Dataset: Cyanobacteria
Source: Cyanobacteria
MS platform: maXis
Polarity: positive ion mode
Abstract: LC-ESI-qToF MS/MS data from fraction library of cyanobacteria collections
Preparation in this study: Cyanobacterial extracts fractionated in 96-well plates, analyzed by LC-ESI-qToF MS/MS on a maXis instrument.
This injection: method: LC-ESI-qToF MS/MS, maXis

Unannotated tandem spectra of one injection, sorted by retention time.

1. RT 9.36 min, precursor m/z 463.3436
148.969	67
182.083	73
242.287	45
252.925	58
274.045	66
293.040	64
293.081	75
325.022	58
359.206	63
365.091	57
375.853	58
385.239	87
386.227	76
393.212	54
397.024	70
402.024	54
409.334	55
414.345	73
423.460	81
460.285	54
461.281	100
461.337	61

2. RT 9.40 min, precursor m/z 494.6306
109.071	42
134.119	40
166.979	39
179.091	44
220.936	32
226.950	100
232.127	36
242.171	31
242.287	32
265.974	46
271.316	34
281.897	39
288.919	51
294.937	45
347.214	35
357.169	33
362.923	38
382.833	47
407.858	32
438.233	33
492.136	32
492.282	37

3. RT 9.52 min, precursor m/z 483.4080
192.060	10
213.008	10
226.956	13
228.200	11
230.932	9
240.095	10
276.941	12
282.967	10
317.089	11
329.193	9
414.889	11
416.248	11
423.227	10
427.277	10
441.234	12
441.295	15
480.538	8
481.259	100
481.390	10

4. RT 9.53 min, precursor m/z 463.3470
121.104	28
135.119	27
198.172	31
199.162	39
211.157	31
226.962	28
242.287	33
243.173	32
248.185	30
303.234	29
309.041	33
379.332	28
397.342	78
398.359	33
415.361	100
423.088	35
443.356	41
460.269	27
460.337	26
460.796	28
461.217	32
461.358	43

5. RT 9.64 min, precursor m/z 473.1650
116.052	38
149.059	12
153.161	13
172.115	50
174.109	12
204.191	13
265.961	21
269.969	12
288.029	19
376.914	13
397.167	12
398.759	13
405.166	13
439.792	13
441.262	14
459.293	19
467.795	13
470.769	13
470.830	13
471.103	100
471.297	23
471.361	15

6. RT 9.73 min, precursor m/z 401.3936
106.070	32
121.099	38
135.114	32
137.125	33
157.102	32
159.116	33
160.124	36
174.138	45
175.103	34
194.197	40
205.199	37
243.188	39
275.241	34
283.263	45
289.234	32
296.689	46
311.299	37
381.339	78
399.176	39
399.222	54
399.273	100
399.372	51

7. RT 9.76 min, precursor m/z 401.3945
109.100	51
131.083	29
135.082	29
135.119	33
147.120	46
157.099	30
161.133	36
177.126	32
179.178	29
200.154	32
217.198	32
220.210	32
255.206	33
255.228	32
284.278	30
318.175	31
360.332	30
381.351	100
383.339	39
399.275	42
399.366	85
401.390	34

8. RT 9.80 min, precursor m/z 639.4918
224.136	7
363.925	8
407.218	6
459.219	8
475.250	6
477.245	9
485.231	7
499.204	10
503.238	8
546.261	6
550.292	11
559.267	38
560.271	13
569.310	6
587.260	11
588.267	10
605.855	7
619.283	9
619.298	10
620.287	12
637.300	100
637.404	15

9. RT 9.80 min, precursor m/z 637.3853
158.967	21
226.950	40
362.925	38
407.222	26
422.237	24
430.910	38
449.236	17
473.230	29
485.231	27
499.213	19
503.239	19
545.259	32
549.291	16
550.284	17
559.267	100
560.271	62
569.309	27
587.269	45
619.287	59
620.294	39
621.296	22
635.464	15

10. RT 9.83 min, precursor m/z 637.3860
158.967	26
226.950	39
231.106	18
362.932	38
421.228	20
430.916	38
475.233	22
477.227	29
485.234	27
504.253	21
545.252	35
559.269	100
560.275	61
561.264	22
573.250	25
578.273	19
587.265	29
619.288	47
620.289	18
621.279	33
634.444	21
635.138	35

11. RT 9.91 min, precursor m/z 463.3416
232.122	100
242.293	61
253.895	79
258.904	62
270.316	66
275.163	72
278.185	74
299.094	70
329.242	67
330.249	72
346.666	61
383.219	64
397.222	66
400.243	64
417.874	72
422.961	61
425.234	82
431.264	74
445.907	67
447.783	70
452.283	67
461.175	69

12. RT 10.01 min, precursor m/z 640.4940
128.962	66
226.981	38
243.943	37
285.083	49
364.932	42
414.289	37
433.987	46
437.359	40
454.770	48
460.850	44
503.252	38
505.925	37
508.529	39
524.802	37
532.304	38
553.299	39
557.271	60
570.329	100
574.934	41
583.271	42
638.415	40
638.482	42

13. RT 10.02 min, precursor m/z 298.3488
160.971	81
172.112	72
184.883	100
185.884	74
223.086	75
253.020	75
258.262	98
283.199	79
290.359	77

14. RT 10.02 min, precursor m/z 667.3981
158.967	62
226.953	62
407.218	40
421.228	38
422.247	52
449.230	35
465.219	67
466.242	42
492.235	43
503.249	51
521.283	77
549.279	100
550.173	36
550.289	56
566.285	89
576.266	60
593.269	77
596.319	34
617.416	37
649.292	45
650.299	45
667.407	77

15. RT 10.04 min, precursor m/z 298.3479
132.132	27
184.890	100
185.884	22
228.956	25
229.034	23
233.233	25
253.157	30
284.205	31
293.160	22
295.228	26
296.310	21

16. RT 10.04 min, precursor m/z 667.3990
226.951	37
323.300	32
362.930	38
371.155	31
430.917	58
469.930	32
498.907	36
502.240	52
503.246	39
522.290	28
549.284	100
550.281	33
565.287	30
566.290	55
573.372	29
575.277	30
576.260	49
593.276	42
594.281	35
641.524	36
663.399	32
667.406	42

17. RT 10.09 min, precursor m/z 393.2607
149.025	52
158.963	100
254.840	61
327.153	57
332.146	57
349.305	59
355.220	61
372.842	75
391.112	70
391.269	64

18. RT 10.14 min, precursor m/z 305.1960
159.116	93
231.095	100
243.972	84
265.143	91
303.099	76
303.142	84

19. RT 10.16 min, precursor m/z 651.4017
130.063	25
194.120	37
197.982	29
226.947	26
294.945	24
379.198	24
421.281	29
430.914	48
446.824	25
457.235	27
459.213	31
473.240	32
504.240	24
514.235	38
531.258	39
559.270	68
560.274	100
561.276	34
633.313	48
635.324	40
648.376	26
649.456	87

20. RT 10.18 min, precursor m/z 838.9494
133.085	9
158.024	8
158.964	16
204.155	12
226.953	100
294.938	14
359.163	9
362.792	9
362.920	15
400.240	9
401.944	9
421.233	9
430.912	17
430.948	14
486.934	10
559.845	10
566.885	20
567.124	9
571.021	10
634.870	14
702.862	40
770.832	11

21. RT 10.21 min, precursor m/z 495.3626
90.985	20
158.961	15
187.036	15
191.887	16
200.172	16
226.951	100
227.954	27
242.285	14
297.994	17
362.922	21
389.210	14
414.282	15
443.814	18
454.381	15
462.176	16
466.318	18
471.793	24
479.245	15
492.551	25
492.791	15
493.220	20
493.550	19

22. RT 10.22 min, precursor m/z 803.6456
51.894	6
158.963	5
189.020	4
217.109	5
226.950	14
253.873	6
265.964	7
301.138	21
329.133	4
331.918	4
362.917	4
366.775	4
370.270	4
371.182	5
402.908	5
403.159	5
413.264	100
414.271	30
415.266	7
499.920	4
702.854	4
799.494	6

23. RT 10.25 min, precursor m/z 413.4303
131.084	22
133.101	18
145.103	16
149.129	14
159.116	42
171.116	17
173.134	25
175.151	19
177.128	18
199.150	41
201.164	19
213.161	27
215.176	18
255.212	17
261.258	16
353.313	28
395.369	100
396.369	44
397.375	17
410.471	27
411.362	28
411.473	24

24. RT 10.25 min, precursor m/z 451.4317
259.940	56
314.933	56
329.296	51
365.097	61
382.333	53
384.394	53
413.266	100
448.303	60
448.384	43
449.263	37
449.428	59

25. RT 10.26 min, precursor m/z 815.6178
158.972	58
200.958	52
226.952	100
265.954	47
280.977	46
294.932	49
321.875	51
362.932	69
385.217	59
397.249	52
413.279	57
423.086	47
427.267	47
430.912	48
472.912	59
495.127	54
508.930	52
534.554	46
565.846	51
676.876	51
725.111	46
811.561	47

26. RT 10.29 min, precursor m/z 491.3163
147.077	19
158.973	21
184.887	21
222.885	16
242.293	19
270.307	16
274.804	19
283.296	29
303.297	17
363.285	20
365.161	17
380.408	19
396.241	19
407.771	20
409.341	37
437.269	18
488.346	19
488.828	24
488.890	17
489.110	21
489.257	100
489.388	18

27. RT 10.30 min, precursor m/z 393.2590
125.129	100
139.014	36
149.125	45
159.114	36
159.134	38
167.043	39
173.140	41
199.150	33
227.176	33
231.214	37
232.881	33
242.194	34
256.228	37
256.964	46
275.270	60
290.302	50
325.120	39
333.274	40
348.789	39
362.197	46
390.153	42
391.186	57

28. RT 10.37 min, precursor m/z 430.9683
69.942	7
158.876	7
158.962	11
172.116	6
226.950	100
227.955	19
228.960	7
244.956	8
294.943	6
311.297	7
320.871	7
362.928	8
363.924	7
365.296	6
369.162	6
386.990	7
411.349	6
415.260	6
428.277	15
429.256	7
429.284	9
429.317	6

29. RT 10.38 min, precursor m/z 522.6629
115.113	54
149.063	53
184.883	89
215.048	51
252.880	51
254.287	67
270.328	75
275.112	71
320.865	58
388.840	46
453.387	60
454.790	51
457.378	58
458.950	51
477.137	51
478.342	56
481.290	100
485.300	61
487.301	53
519.345	54
519.808	60
520.579	50

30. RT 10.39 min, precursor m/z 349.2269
160.133	65
189.045	68
216.914	60
217.119	57
224.970	51
241.175	78
247.028	60
250.100	57
295.131	63
302.198	53
312.939	100
316.246	51
340.039	69
347.206	63

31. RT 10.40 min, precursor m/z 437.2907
158.959	63
187.176	75
232.979	49
236.051	46
265.258	52
266.078	64
282.307	48
283.315	49
299.079	46
299.148	47
300.974	63
309.943	62
320.870	100
322.983	67
343.040	49
346.161	53
372.181	47
421.366	48
430.924	48
434.315	54
435.073	54
435.322	53

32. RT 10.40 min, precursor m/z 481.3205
93.070	77
126.107	88
129.986	90
193.196	80
259.732	75
261.139	85
270.315	63
289.081	62
341.019	82
383.171	80
388.836	60
415.277	87
423.226	58
427.391	58
435.347	72
439.271	100
441.299	63
442.296	77
443.292	58
443.321	78
479.283	62

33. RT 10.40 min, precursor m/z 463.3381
123.113	74
127.146	54
135.014	86
158.979	72
217.157	54
226.952	46
274.146	54
288.919	55
321.230	55
337.176	80
343.224	77
348.130	55
353.100	62
372.250	60
381.296	60
389.205	69
393.211	100
397.048	54
430.891	65
460.371	63
461.308	74

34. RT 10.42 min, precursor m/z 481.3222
107.963	47
226.952	100
229.279	50
231.254	46
233.113	57
242.282	50
254.284	63
276.162	72
283.311	47
291.233	71
294.017	46
329.181	59
345.905	55
362.206	70
397.230	78
412.916	49
415.159	61
441.294	41
471.745	49
478.538	51
479.204	62
479.346	37

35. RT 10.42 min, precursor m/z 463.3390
158.968	27
223.067	20
226.952	100
228.960	30
235.174	21
242.281	26
257.888	24
280.288	25
326.882	21
333.212	27
338.170	19
389.723	32
393.197	16
395.918	16
404.241	24
418.999	25
429.426	23
461.182	20
461.303	24

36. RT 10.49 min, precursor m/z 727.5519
110.103	74
151.081	82
158.956	67
165.016	68
191.108	89
200.116	68
202.046	72
211.954	71
216.925	85
226.950	100
251.139	76
297.284	64
305.165	68
353.170	83
489.027	64
508.958	65
511.907	67
524.853	89
685.438	74
725.435	64
725.523	71
726.001	85

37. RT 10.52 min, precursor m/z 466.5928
110.109	18
179.004	26
184.888	30
226.956	24
242.282	24
243.295	19
260.864	19
265.963	19
367.157	20
397.110	21
399.175	19
409.095	19
427.283	29
428.283	21
429.276	20
463.170	23
463.279	23
463.780	100
463.838	23
464.239	24
464.319	16
464.782	23

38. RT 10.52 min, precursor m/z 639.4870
108.082	77
156.072	86
158.969	83
184.131	72
221.222	72
242.963	77
243.935	83
346.790	70
353.267	66
365.173	66
369.440	67
400.794	75
449.386	73
485.803	66
530.857	64
556.363	70
564.162	66
569.317	100
615.038	88
637.314	69
637.505	75
637.621	78

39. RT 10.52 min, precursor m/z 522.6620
169.080	29
170.085	27
184.886	25
226.950	25
243.180	23
268.286	25
268.315	28
284.319	23
318.961	25
337.862	30
388.856	25
390.956	25
391.303	26
472.899	24
485.299	27
485.369	25
486.290	25
488.838	29
503.299	23
519.816	23
520.151	23
520.573	100

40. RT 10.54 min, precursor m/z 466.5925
129.986	37
168.142	43
195.143	38
197.972	35
265.963	57
355.287	34
372.388	32
383.132	46
397.222	38
401.286	40
421.374	36
422.976	40
427.285	100
427.325	46
431.775	40
442.341	36
447.352	39
448.523	44
463.778	69
464.273	46
464.307	95
464.444	40

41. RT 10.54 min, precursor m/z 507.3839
90.978	80
112.051	95
125.134	68
181.956	70
199.180	79
226.962	88
243.119	82
260.888	73
300.974	75
301.171	70
331.188	73
362.911	80
376.226	80
412.682	96
418.820	70
432.271	73
433.741	100
442.329	84
476.811	93
496.312	71
504.317	71
505.289	71

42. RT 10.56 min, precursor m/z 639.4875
136.003	46
170.091	38
197.980	94
265.958	39
283.265	52
300.974	40
311.293	41
329.235	42
347.094	39
371.153	43
383.825	42
426.922	40
430.907	85
439.809	46
510.248	40
569.313	100
570.314	40
619.414	42
635.920	46
637.310	47
637.376	82
637.578	41

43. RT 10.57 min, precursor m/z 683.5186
158.964	100
226.948	67
243.103	48
270.976	52
273.175	45
296.980	51
307.175	59
377.296	48
415.792	51
447.895	49
498.904	53
498.948	68
509.313	52
516.185	48
532.983	50
595.378	56
595.857	49
600.255	48
614.462	55
617.880	48
681.374	51
681.472	64

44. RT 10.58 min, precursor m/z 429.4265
72.087	8
81.878	6
109.098	7
123.117	7
133.115	6
157.101	12
158.962	26
161.101	11
171.117	6
189.124	8
193.138	6
214.837	7
226.951	100
261.247	6
294.934	10
299.277	13
303.124	7
362.918	8
411.359	6
415.260	8
427.204	7
427.282	22

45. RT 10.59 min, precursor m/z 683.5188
133.085	64
158.969	54
159.114	51
165.034	51
190.072	55
226.953	100
242.077	51
252.885	65
265.960	63
333.959	58
355.072	54
378.111	50
379.916	54
413.890	58
434.889	60
453.847	54
478.149	55
478.933	67
521.159	49
613.329	49
618.378	50
619.412	54

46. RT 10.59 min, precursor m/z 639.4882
129.988	53
200.093	37
216.093	43
226.952	38
227.961	43
261.128	39
274.135	47
283.273	37
290.917	38
362.925	39
363.923	38
369.088	42
375.199	39
425.139	46
436.979	39
566.457	43
569.322	100
570.334	38
573.387	49
636.475	45
637.387	47
637.453	41

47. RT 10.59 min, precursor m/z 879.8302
158.964	16
200.953	15
226.952	28
242.926	9
265.961	24
352.811	10
401.950	9
418.840	10
430.916	10
451.351	100
452.354	30
453.356	12
455.273	9
469.372	25
469.917	18
470.369	20
537.911	10
540.885	10
607.805	9
608.875	11
815.514	10
876.758	10

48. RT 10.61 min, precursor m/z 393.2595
156.978	64
173.132	69
187.925	52
197.205	60
226.954	51
257.922	53
347.193	47
354.967	69
362.167	83
391.191	57
391.271	100

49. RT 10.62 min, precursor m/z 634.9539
158.964	43
167.006	11
226.951	100
245.245	7
262.999	12
306.167	11
362.928	79
397.268	8
430.914	30
456.811	8
461.061	11
465.910	8
491.287	9
498.918	19
565.907	8
569.320	10
591.302	8
595.247	8
606.647	8
631.915	9
633.366	8
633.404	21

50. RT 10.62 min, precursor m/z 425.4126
100.901	44
108.915	75
121.067	59
121.104	59
133.110	52
135.117	86
149.135	40
159.117	62
161.096	100
161.136	43
173.098	48
175.108	51
209.084	59
231.117	61
239.148	41
313.212	45
321.247	50
339.880	49
344.137	41
355.267	46
383.368	43
423.214	90

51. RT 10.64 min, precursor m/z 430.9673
147.111	8
156.983	6
158.965	8
159.112	16
162.047	7
163.110	7
184.887	12
207.932	6
213.164	7
226.951	100
227.952	12
229.168	6
231.181	9
250.896	10
294.947	7
311.296	11
362.931	7
391.024	8
415.249	8
429.187	9
429.316	15
429.373	59

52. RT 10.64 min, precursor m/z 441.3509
156.072	43
158.959	54
175.128	44
211.236	62
235.131	57
237.030	45
238.914	48
247.116	60
275.112	51
276.156	52
306.892	69
315.156	100
317.177	45
350.826	45
373.260	45
409.740	61
425.435	54
433.240	56
435.209	52
438.234	82
439.243	50
439.283	43

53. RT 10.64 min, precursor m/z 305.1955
125.948	39
129.984	55
231.087	53
259.152	57
268.886	49
303.108	100
303.144	75

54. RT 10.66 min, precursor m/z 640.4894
158.969	57
183.066	76
226.952	59
231.103	65
241.072	68
265.955	55
283.266	95
284.266	55
339.228	55
347.187	54
351.273	55
357.104	57
405.105	58
431.333	53
464.268	72
521.587	54
541.441	55
555.275	54
569.324	100
570.326	81
596.750	65
637.386	58

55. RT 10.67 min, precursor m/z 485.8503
128.952	54
129.991	49
226.947	40
265.964	49
284.954	38
320.141	51
336.938	38
398.154	46
411.724	41
412.225	43
424.340	41
431.238	46
442.302	100
443.307	55
444.304	43
449.429	53
468.565	39
482.524	71
483.301	50
483.350	39
483.534	42
484.267	52

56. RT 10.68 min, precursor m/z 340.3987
144.138	71
184.880	72
199.003	64
250.925	100
281.231	60
281.929	76
295.192	62
338.305	60
338.334	74

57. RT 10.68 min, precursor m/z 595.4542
173.080	62
184.896	82
189.105	59
198.955	54
215.068	53
226.947	100
245.084	52
333.190	56
344.796	53
349.195	56
362.935	70
388.855	68
409.386	52
415.293	49
425.205	62
492.542	57
493.240	52
525.276	90
526.374	50
591.860	59
592.364	54
593.378	53

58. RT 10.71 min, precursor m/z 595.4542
163.154	85
185.888	75
242.245	64
247.135	80
252.876	75
253.879	70
259.113	80
265.961	82
312.228	93
331.163	72
414.296	64
419.224	66
430.924	80
441.296	77
458.843	69
483.242	84
492.542	66
503.233	75
525.289	100
526.287	74
549.272	75
552.995	67

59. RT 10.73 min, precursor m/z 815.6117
174.939	31
226.954	100
243.945	29
265.974	41
268.942	40
337.859	32
343.228	30
399.210	44
400.210	34
430.912	30
441.278	32
451.203	31
457.834	29
474.948	43
506.161	29
522.811	34
542.927	34
548.288	40
568.867	29
651.855	30
812.579	35
813.580	54

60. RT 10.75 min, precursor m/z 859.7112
158.963	2
226.951	10
242.914	2
278.950	2
306.882	2
315.160	6
316.167	2
317.152	2
320.865	3
374.892	2
375.239	2
421.443	2
426.100	2
441.297	100
442.299	30
443.301	6
444.307	3
576.877	2
631.862	3
660.791	2
796.791	2
837.406	2
